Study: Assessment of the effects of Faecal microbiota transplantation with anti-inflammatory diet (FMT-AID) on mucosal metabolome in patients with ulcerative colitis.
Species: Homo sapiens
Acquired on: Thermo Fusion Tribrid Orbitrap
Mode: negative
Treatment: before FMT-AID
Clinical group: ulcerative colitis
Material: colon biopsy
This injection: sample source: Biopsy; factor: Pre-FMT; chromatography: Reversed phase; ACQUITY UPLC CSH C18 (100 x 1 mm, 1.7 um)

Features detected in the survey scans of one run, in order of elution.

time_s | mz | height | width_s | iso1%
342 | 123.0280 | 5.4e3 | 14 | -
344 | 208.9344 | 7.7e3 | 16 | -
344 | 166.9750 | 6.9e3 | 53 | -
345 | 179.0575 | 4.3e4 | 7 | -
345 | 284.1618 | 2.7e4 | 12 | -
345 | 173.5387 | 2.0e4 | 89 | -
345 | 322.1410 | 1.8e4 | 12 | -
345 | 147.0324 | 1.7e4 | 14 | -
345 | 314.1724 | 1.6e4 | 9 | -
345 | 249.0341 | 1.6e4 | 27 | -
345 | 190.0561 | 1.5e4 | 11 | -
345 | 190.0459 | 1.4e4 | 14 | -
345 | 446.0721 | 1.1e4 | 89 | -
345 | 146.0246 | 1.1e4 | 34 | -
345 | 241.0654 | 9.2e3 | 7 | -
345 | 368.8898 | 7.5e3 | 57 | -
345 | 225.1133 | 6.2e3 | 32 | -
345 | 190.0229 | 6.1e3 | 9 | -
347 | 322.0026 | 6.8e4 | 18 | -
347 | 258.0385 | 4.8e4 | 9 | -
347 | 91.0014 | 3.4e4 | 11 | -
347 | 582.1915 | 2.9e4 | 7 | -
347 | 226.0277 | 2.8e4 | 12 | -
347 | 220.0616 | 2.5e4 | 23 | -
347 | 307.9870 | 1.5e4 | 14 | -
347 | 128.0173 | 1.4e4 | 18 | -
347 | 304.0440 | 1.3e4 | 16 | -
347 | 488.1711 | 6.3e3 | 9 | -
349 | 206.0459 | 3.7e4 | 16 | -
349 | 357.0893 | 1.6e4 | 107 | -
349 | 234.0409 | 1.3e4 | 16 | -
349 | 202.0180 | 1.1e4 | 30 | -
349 | 228.0248 | 1.0e4 | 12 | -
349 | 191.0480 | 7.9e3 | 9 | -
349 | 114.0559 | 6.4e3 | 11 | -
349 | 116.9143 | 6.0e3 | 21 | -
351 | 584.3781 | 1.1e4 | 7 | -
351 | 156.8948 | 7.5e3 | 28 | -
351 | 102.9486 | 6.9e3 | 36 | -
351 | 205.0870 | 6.2e3 | 32 | -
353 | 350.1360 | 1.9e4 | 11 | -
353 | 380.1467 | 1.1e4 | 7 | -
353 | 268.8686 | 8.0e3 | 123 | -
353 | 91.2351 | 6.5e3 | 21 | -
354 | 416.2154 | 5.7e4 | 11 | -
354 | 196.9854 | 1.9e4 | 50 | -
354 | 245.1032 | 1.5e4 | 9 | -
354 | 169.0506 | 1.0e4 | 202 | -
354 | 171.9469 | 8.3e3 | 34 | -
354 | 673.0796 | 6.7e3 | 9 | -
354 | 203.0867 | 6.3e3 | 12 | -
354 | 150.9803 | 6.2e3 | 14 | -
354 | 68.9955 | 5.3e3 | 7 | -
356 | 410.1572 | 4.5e4 | 9 | -
356 | 681.2854 | 1.2e4 | 7 | -
356 | 394.1250 | 7.9e3 | 43 | -
356 | 112.0515 | 7.3e3 | 27 | -
356 | 155.0712 | 7.1e3 | 21 | -
356 | 127.0035 | 6.9e3 | 27 | -
356 | 218.9635 | 6.6e3 | 57 | -
356 | 232.9319 | 6.6e3 | 53 | -
356 | 296.9842 | 6.4e3 | 18 | -
356 | 90.9081 | 6.2e3 | 76 | -
358 | 515.2838 | 6.3e4 | 9 | 33
358 | 93.0344 | 2.3e4 | 9 | -
358 | 426.5610 | 1.7e4 | 57 | -
358 | 316.5319 | 1.4e4 | 124 | -
358 | 782.3125 | 1.3e4 | 7 | -
358 | 342.1673 | 1.1e4 | 11 | -
358 | 145.9416 | 8.5e3 | 123 | -
360 | 182.0458 | 7.1e4 | 9 | -
360 | 250.0334 | 3.0e4 | 7 | -
360 | 281.1121 | 2.2e4 | 7 | -
360 | 206.0459 | 1.7e4 | 46 | -
360 | 174.9514 | 1.6e4 | 300 | -
360 | 312.0040 | 1.3e4 | 7 | -
360 | 222.9500 | 1.1e4 | 25 | -
360 | 390.0591 | 9.0e3 | 7 | -
360 | 225.0170 | 8.0e3 | 20 | -
360 | 175.0976 | 7.2e3 | 11 | -
360 | 159.9792 | 6.2e3 | 46 | -
360 | 279.8568 | 5.8e3 | 14 | -
360 | 197.0819 | 5.5e3 | 14 | -
361 | 91.0131 | 4.7e4 | 27 | -
361 | 222.9848 | 1.7e4 | 172 | -
361 | 118.9326 | 1.4e4 | 449 | -
361 | 89.0336 | 1.2e4 | 96 | -
361 | 127.0763 | 9.5e3 | 7 | -
361 | 89.0153 | 8.8e3 | 9 | -
361 | 277.8769 | 8.2e3 | 32 | -
361 | 394.8914 | 7.2e3 | 25 | -
361 | 260.9022 | 6.7e3 | 11 | -
361 | 162.9823 | 6.4e3 | 30 | -
363 | 256.9553 | 3.1e4 | 224 | -
363 | 660.2753 | 2.7e4 | 7 | -
363 | 246.8866 | 2.5e4 | 252 | -
363 | 169.0142 | 1.6e4 | 78 | -
363 | 221.0820 | 7.7e3 | 128 | -
363 | 735.3327 | 7.7e3 | 7 | -
363 | 371.1939 | 7.3e3 | 14 | -
